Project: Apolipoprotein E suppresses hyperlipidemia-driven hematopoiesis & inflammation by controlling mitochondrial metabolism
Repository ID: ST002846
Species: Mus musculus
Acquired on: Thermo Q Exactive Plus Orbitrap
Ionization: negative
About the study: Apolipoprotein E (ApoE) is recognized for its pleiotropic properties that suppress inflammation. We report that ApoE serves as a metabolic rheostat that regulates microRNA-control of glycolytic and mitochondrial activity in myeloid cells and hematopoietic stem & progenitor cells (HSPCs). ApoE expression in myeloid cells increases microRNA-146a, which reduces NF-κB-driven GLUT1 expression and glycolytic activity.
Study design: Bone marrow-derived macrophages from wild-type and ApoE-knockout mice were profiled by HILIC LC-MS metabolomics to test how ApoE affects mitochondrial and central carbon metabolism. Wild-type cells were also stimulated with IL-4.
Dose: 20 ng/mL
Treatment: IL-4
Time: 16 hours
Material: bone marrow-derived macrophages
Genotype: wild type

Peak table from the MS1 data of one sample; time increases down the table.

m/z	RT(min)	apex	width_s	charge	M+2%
122.025	18.02	7.9e4	9	-	-
154.996	18.11	1.1e5	35	-	-
141.025	18.11	5.5e4	21	-	-
65.015	18.16	1.0e6	26	-	-
134.895	18.16	8.5e5	19	-	-
125.900	18.16	1.4e5	22	-	-
122.025	18.16	8.9e4	12	-	-
154.996	18.34	1.2e5	48	-	-
134.895	18.37	7.4e5	9	-	-
76.970	18.37	7.4e4	14	-	-
130.957	18.48	9.9e5	40	-	-
76.970	18.48	6.6e4	15	-	-
89.028	18.54	5.7e4	26	-	-
65.015	18.59	9.8e5	26	-	-
122.025	18.59	1.1e5	19	-	-
76.970	18.74	8.3e4	7	-	-
141.025	18.80	5.1e4	40	-	-
